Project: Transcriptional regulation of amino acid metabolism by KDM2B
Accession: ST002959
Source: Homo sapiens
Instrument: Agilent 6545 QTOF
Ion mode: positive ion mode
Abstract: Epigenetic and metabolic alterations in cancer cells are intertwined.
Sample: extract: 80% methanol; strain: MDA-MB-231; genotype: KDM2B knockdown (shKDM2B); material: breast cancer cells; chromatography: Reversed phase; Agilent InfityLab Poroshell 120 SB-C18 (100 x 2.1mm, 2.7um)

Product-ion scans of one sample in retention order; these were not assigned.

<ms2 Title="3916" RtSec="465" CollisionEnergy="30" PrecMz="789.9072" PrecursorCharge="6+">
<peak_mz>776.384 787.896 788.400 886.368 887.365 905.444 934.992 935.263 1119.580 1248.609</peak_mz>
<y>28 100 79 70 30 46 31 29 34 31</y>
</ms2>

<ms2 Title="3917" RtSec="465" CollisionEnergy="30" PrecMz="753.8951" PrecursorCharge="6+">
<peak_mz>679.860 680.366 689.356 880.994 886.368 887.365 903.486 1032.526 1358.716 1359.712</peak_mz>
<y>90 74 65 42 100 47 69 75 79 53</y>
</ms2>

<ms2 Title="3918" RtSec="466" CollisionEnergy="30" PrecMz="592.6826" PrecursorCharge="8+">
<peak_mz>519.287 569.259 773.315 776.384 787.898 788.400 788.903 905.422 1119.581 1248.607</peak_mz>
<y>41 99 31 41 100 82 35 58 41 35</y>
</ms2>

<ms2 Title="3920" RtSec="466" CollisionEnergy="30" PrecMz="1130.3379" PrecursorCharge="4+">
<peak_mz>1358.714 1359.711 1360.710 1382.730 1388.061 1388.405 1388.748 1389.092 1389.387 1389.730</peak_mz>
<y>100 64 27 20 29 77 88 73 47 25</y>
</ms2>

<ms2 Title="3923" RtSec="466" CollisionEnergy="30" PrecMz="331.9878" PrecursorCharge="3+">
<peak_mz>98.985 140.144 141.147 371.851 427.916 428.413 603.549 604.563 715.673 716.690</peak_mz>
<y>7 100 10 12 13 8 18 7 20 10</y>
</ms2>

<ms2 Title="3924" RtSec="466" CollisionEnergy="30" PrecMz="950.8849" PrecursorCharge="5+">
<peak_mz>787.898 788.401 905.443 938.501 947.896 1099.569 1099.811 1100.088 1248.607 1574.828</peak_mz>
<y>70 79 90 62 64 86 100 79 63 70</y>
</ms2>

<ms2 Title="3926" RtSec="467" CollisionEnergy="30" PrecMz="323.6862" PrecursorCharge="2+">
<peak_mz>70.066 86.097 120.081 132.102 217.134 254.125 271.150 487.279 488.280 515.271</peak_mz>
<y>35 100 35 39 13 42 25 48 11 19</y>
</ms2>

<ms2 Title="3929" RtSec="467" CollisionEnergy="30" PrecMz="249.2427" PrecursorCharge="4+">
<peak_mz>140.144 141.147 161.097 302.279 358.343 358.847 464.419 490.436 576.547 603.547</peak_mz>
<y>100 8 6 15 17 9 22 5 15 6</y>
</ms2>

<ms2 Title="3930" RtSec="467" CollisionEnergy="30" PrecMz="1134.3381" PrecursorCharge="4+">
<peak_mz>1060.230 1358.716 1359.716 1360.715 1372.404 1372.742 1373.080 1393.722 1394.068 1394.413</peak_mz>
<y>19 100 66 30 24 32 19 33 32 22</y>
</ms2>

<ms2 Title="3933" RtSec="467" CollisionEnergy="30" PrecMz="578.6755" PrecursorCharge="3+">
<peak_mz>120.081 129.103 136.061 173.092 186.124 189.122 226.118 242.187 531.962 902.487</peak_mz>
<y>6 100 10 8 6 9 7 6 6 6</y>
</ms2>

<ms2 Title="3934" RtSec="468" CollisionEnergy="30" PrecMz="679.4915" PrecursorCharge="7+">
<peak_mz>569.260 776.380 787.898 788.400 788.907 902.349 905.424 906.421 1119.540 1248.617</peak_mz>
<y>31 28 100 66 37 34 46 23 31 30</y>
</ms2>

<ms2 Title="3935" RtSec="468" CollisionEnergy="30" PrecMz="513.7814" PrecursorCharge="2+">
<peak_mz>72.082 86.097 157.134 185.129 442.280 628.336 629.335 743.365 842.436 913.467</peak_mz>
<y>38 100 56 62 51 57 13 58 40 30</y>
</ms2>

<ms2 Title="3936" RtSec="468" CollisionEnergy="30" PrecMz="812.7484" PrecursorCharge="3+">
<peak_mz>227.066 245.076 288.117 316.115 387.153 967.003 976.513 1025.548 1026.047 1318.769</peak_mz>
<y>38 14 27 100 42 13 18 12 11 16</y>
</ms2>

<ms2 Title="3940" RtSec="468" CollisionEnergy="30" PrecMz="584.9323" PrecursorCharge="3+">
<peak_mz>166.086 188.073 200.072 201.123 221.092 233.097 246.077 261.089 263.102 376.116</peak_mz>
<y>100 59 32 42 33 88 49 45 38 45</y>
</ms2>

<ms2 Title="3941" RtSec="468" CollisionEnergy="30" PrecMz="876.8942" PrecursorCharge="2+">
<peak_mz>233.096 261.089 263.102 280.129 376.117 687.802 723.341 1117.486 1374.578 1375.600</peak_mz>
<y>100 85 54 42 88 45 45 81 52 41</y>
</ms2>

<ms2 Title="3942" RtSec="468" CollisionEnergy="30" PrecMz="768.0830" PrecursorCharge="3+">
<peak_mz>173.129 174.131 201.123 216.099 261.125 302.170 428.033 669.131 977.991 1052.061</peak_mz>
<y>100 9 31 9 43 12 12 16 9 11</y>
</ms2>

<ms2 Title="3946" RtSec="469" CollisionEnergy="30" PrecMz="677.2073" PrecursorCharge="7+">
<peak_mz>519.287 569.259 776.382 787.897 788.400 788.904 886.369 905.446 1119.553 1248.610</peak_mz>
<y>28 51 29 100 85 31 47 52 29 32</y>
</ms2>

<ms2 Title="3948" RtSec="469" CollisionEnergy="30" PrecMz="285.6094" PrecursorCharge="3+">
<peak_mz>140.144 141.147 165.091 251.129 302.280 464.418 465.423 490.436 576.547 603.549</peak_mz>
<y>100 10 9 6 9 30 8 4 12 12</y>
</ms2>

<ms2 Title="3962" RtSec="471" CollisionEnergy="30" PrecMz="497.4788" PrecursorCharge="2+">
<peak_mz>69.541 140.144 141.147 441.417 497.476 603.549 742.693 743.689 854.818 855.813</peak_mz>
<y>13 100 8 9 10 8 22 8 30 14</y>
</ms2>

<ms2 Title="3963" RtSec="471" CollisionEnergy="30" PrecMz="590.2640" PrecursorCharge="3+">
<peak_mz>196.150 200.072 246.077 259.073 717.981 1541.921</peak_mz>
<y>67 75 100 74 88 96</y>
</ms2>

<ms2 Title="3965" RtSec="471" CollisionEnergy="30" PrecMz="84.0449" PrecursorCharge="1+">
<peak_mz>55.055 56.050 71.953 84.045</peak_mz>
<y>3 21 1 100</y>
</ms2>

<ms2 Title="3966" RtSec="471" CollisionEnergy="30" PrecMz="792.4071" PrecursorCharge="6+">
<peak_mz>327.204 773.318 787.899 788.403 794.909 795.414 795.911 886.365 902.347 905.425</peak_mz>
<y>33 32 100 64 62 58 34 41 40 33</y>
</ms2>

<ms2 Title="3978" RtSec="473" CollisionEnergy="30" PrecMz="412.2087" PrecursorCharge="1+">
<peak_mz>184.072</peak_mz>
<y>100</y>
</ms2>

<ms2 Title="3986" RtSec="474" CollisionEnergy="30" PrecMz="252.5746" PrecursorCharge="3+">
<peak_mz>57.071 58.066 69.739 98.985 140.144 141.147 197.117 308.793 365.316 477.446</peak_mz>
<y>11 100 17 19 47 8 9 13 18 13</y>
</ms2>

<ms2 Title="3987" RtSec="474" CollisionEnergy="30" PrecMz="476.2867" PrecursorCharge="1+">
<peak_mz>89.060 114.060 115.056 133.067 158.087 159.083 203.109</peak_mz>
<y>5 14 100 8 6 61 20</y>
</ms2>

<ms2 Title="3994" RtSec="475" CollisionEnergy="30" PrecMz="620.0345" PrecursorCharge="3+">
<peak_mz>171.114 330.199 656.920 742.951 743.450 750.948 751.455 755.949 756.443 764.959</peak_mz>
<y>37 40 40 54 39 100 80 55 50 42</y>
</ms2>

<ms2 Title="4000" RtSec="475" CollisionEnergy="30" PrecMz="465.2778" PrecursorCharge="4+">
<peak_mz>132.102 621.382 621.882 656.920 705.929 742.952 750.951 751.457 755.949 756.444</peak_mz>
<y>100 68 47 54 49 53 72 67 55 56</y>
</ms2>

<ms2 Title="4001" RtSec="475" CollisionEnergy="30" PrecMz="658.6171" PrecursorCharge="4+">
<peak_mz>626.601 654.356 658.616 695.890 696.397 759.929 795.461 795.951 827.417 931.530</peak_mz>
<y>28 29 100 39 30 35 64 71 28 28</y>
</ms2>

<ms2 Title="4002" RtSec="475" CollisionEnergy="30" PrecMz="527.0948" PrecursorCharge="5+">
<peak_mz>530.636 597.586 621.352 621.689 629.330 657.321 658.331 695.897 795.459 795.947</peak_mz>
<y>24 23 31 39 40 100 37 35 46 24</y>
</ms2>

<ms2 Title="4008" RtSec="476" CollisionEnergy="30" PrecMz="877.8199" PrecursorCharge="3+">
<peak_mz>829.452 835.126 835.466 835.786 836.133 872.157 872.476 872.816 873.156 877.829</peak_mz>
<y>12 31 32 26 10 30 38 32 14 100</y>
</ms2>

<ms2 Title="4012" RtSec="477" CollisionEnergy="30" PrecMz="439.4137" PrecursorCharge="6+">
<peak_mz>242.198 270.192 399.234 466.264 500.286 528.279 629.334 657.316 696.401 795.464</peak_mz>
<y>47 75 96 53 52 100 48 76 49 58</y>
</ms2>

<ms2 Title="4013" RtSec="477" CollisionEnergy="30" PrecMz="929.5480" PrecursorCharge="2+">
<peak_mz>330.200 750.948 873.015 873.503 907.545 908.038 908.531 921.054 921.552 929.540</peak_mz>
<y>10 7 16 16 13 13 8 10 8 100</y>
</ms2>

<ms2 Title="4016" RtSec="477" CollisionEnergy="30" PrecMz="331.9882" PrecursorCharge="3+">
<peak_mz>140.144 141.147 371.851 427.916 428.412 603.549 604.563 715.673 716.690 742.690</peak_mz>
<y>100 9 12 14 9 18 6 19 9 5</y>
</ms2>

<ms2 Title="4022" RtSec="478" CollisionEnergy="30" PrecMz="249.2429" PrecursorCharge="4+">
<peak_mz>140.144 141.147 302.279 302.783 358.343 358.846 464.418 465.427 576.546 603.562</peak_mz>
<y>100 10 11 6 18 8 24 7 12 6</y>
</ms2>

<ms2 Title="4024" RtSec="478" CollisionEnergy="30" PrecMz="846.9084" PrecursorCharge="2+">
<peak_mz>129.103 337.224 355.236 1164.528 1165.543 1251.553 1338.565 1339.590 1340.568 1451.658</peak_mz>
<y>100 18 15 35 19 18 43 31 14 14</y>
</ms2>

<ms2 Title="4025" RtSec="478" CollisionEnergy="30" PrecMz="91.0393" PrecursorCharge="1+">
<peak_mz>59.031 70.066 72.082 73.046 77.041</peak_mz>
<y>31 7 100 19 12</y>
</ms2>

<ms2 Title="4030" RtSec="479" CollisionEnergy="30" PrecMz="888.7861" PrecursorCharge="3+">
<peak_mz>227.066 245.076 288.117 316.115 317.115 387.152 1016.543 1017.032 1090.088 1090.563</peak_mz>
<y>35 16 21 100 13 48 14 12 11 13</y>
</ms2>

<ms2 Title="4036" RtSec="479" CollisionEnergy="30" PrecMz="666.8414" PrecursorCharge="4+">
<peak_mz>187.072 215.102 227.066 245.076 258.109 288.118 316.116 387.152 1090.082 1090.566</peak_mz>
<y>28 25 87 27 25 30 100 29 27 34</y>
</ms2>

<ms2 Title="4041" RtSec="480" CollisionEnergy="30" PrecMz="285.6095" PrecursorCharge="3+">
<peak_mz>140.144 141.147 165.091 251.128 269.137 302.280 464.418 465.427 576.544 603.562</peak_mz>
<y>100 10 9 8 7 8 26 7 11 15</y>
</ms2>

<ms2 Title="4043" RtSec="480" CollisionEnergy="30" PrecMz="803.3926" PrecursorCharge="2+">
<peak_mz>129.103 242.152 337.224 355.235 1077.499 1078.505 1164.526 1251.546 1252.554 1364.625</peak_mz>
<y>100 12 18 15 32 15 19 55 26 18</y>
</ms2>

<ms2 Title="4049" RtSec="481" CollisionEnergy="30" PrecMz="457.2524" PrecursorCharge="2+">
<peak_mz>69.549 70.066 72.082 86.097 148.060 185.165 213.159 242.152 346.162 356.192</peak_mz>
<y>27 63 15 100 25 61 31 20 15 18</y>
</ms2>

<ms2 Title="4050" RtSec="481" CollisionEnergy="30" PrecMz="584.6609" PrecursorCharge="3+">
<peak_mz>129.103 136.061 145.096 150.059 186.124 207.079 551.929 593.081 617.845 1020.552</peak_mz>
<y>100 20 11 25 19 26 16 9 18 10</y>
</ms2>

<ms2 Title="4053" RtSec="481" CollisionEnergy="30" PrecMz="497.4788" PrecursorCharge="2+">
<peak_mz>140.144 141.147 441.419 497.477 603.561 715.671 742.690 743.687 854.815 855.813</peak_mz>
<y>100 6 7 8 9 9 22 8 35 16</y>
</ms2>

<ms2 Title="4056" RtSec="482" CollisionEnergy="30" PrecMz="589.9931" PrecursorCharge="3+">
<peak_mz>129.103 159.076 166.053 186.124 223.073 336.158 877.435 920.495 978.484 1721.022</peak_mz>
<y>100 34 33 17 45 12 10 10 10 10</y>
</ms2>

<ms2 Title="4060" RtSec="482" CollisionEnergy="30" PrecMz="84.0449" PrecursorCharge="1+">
<peak_mz>55.055 56.050 84.045</peak_mz>
<y>4 21 100</y>
</ms2>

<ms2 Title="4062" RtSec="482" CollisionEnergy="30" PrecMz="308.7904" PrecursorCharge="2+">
<peak_mz>57.071 58.066 140.144 236.879 252.729 365.314 366.316 477.443 504.452 505.452</peak_mz>
<y>67 81 100 15 14 56 10 19 35 13</y>
</ms2>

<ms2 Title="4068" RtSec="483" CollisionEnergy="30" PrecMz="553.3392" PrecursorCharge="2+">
<peak_mz>84.082 86.097 110.072 120.081 129.102 156.078 255.147 341.183 465.282 536.318</peak_mz>
<y>13 69 31 13 70 100 19 10 17 15</y>
</ms2>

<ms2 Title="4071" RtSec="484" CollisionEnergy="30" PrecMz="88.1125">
<peak_mz>56.050 69.071 70.066 72.999</peak_mz>
<y>6 4 100 12</y>
</ms2>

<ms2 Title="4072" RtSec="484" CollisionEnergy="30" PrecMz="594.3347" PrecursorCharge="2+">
<peak_mz>84.081 86.097 102.907 129.102 130.049 148.060 159.076 231.098 249.109 342.177</peak_mz>
<y>73 57 20 98 26 100 27 37 98 21</y>
</ms2>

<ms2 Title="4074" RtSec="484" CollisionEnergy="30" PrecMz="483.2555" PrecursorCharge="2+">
<peak_mz>72.082 86.097 132.102 136.076 247.127 521.247 671.359 691.391 802.452 834.394</peak_mz>
<y>22 31 23 100 14 20 18 16 21 13</y>
</ms2>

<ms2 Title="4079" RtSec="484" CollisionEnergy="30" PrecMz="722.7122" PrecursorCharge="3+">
<peak_mz>157.134 171.113 185.129 234.146 239.149 240.134 276.135 284.197 1316.637 1480.695</peak_mz>
<y>58 18 100 34 20 27 28 18 29 24</y>
</ms2>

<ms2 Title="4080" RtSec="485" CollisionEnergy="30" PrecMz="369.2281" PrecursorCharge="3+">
<peak_mz>84.081 86.097 110.072 129.102 156.078 173.129 211.145 255.147 292.168 1095.673</peak_mz>
<y>18 100 17 39 57 18 17 12 10 10</y>
</ms2>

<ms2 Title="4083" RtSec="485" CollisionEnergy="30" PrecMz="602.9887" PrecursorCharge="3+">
<peak_mz>129.103 193.101 224.135 250.699 274.186 632.310 745.381 816.424 944.529</peak_mz>
<y>100 20 17 18 96 64 49 57 22</y>
</ms2>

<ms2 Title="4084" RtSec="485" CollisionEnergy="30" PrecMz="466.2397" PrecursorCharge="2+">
<peak_mz>69.928 84.081 86.097 102.055 129.102 132.102 197.128 243.133 540.238 653.329</peak_mz>
<y>9 31 100 47 10 58 16 28 12 6</y>
</ms2>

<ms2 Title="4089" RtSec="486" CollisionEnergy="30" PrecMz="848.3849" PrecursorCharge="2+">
<peak_mz>262.072 279.095 716.338 717.340 829.432 944.445 945.463 1116.497 1301.590 1372.652</peak_mz>
<y>35 35 100 35 34 79 42 50 48 32</y>
</ms2>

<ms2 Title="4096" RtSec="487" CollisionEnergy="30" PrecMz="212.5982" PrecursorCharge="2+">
<peak_mz>69.529 70.066 88.076 101.072 103.055 131.050 150.590 151.091 173.592 198.124</peak_mz>
<y>13 26 24 19 22 40 100 23 13 39</y>
</ms2>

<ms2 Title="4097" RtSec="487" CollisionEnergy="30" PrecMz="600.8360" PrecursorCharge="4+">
<peak_mz>185.165 213.159 697.378 708.890 709.391 857.970 858.471 959.997 960.505 961.013</peak_mz>
<y>100 44 32 44 28 43 38 35 41 24</y>
</ms2>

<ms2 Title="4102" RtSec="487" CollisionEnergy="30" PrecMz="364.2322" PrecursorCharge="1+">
<peak_mz>93.042 115.075 124.018 152.057 169.085 180.934</peak_mz>
<y>30 45 34 100 63 32</y>
</ms2>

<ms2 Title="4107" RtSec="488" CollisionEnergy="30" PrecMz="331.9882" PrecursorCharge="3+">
<peak_mz>140.144 141.147 371.851 427.916 428.412 603.548 604.562 715.673 716.689 742.690</peak_mz>
<y>100 9 13 13 7 18 6 21 10 5</y>
</ms2>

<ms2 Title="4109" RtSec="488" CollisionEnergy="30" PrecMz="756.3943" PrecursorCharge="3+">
<peak_mz>157.134 185.129 216.136 219.150 239.149 240.134 248.162 276.134 284.196 335.196</peak_mz>
<y>40 100 51 16 15 18 24 34 26 14</y>
</ms2>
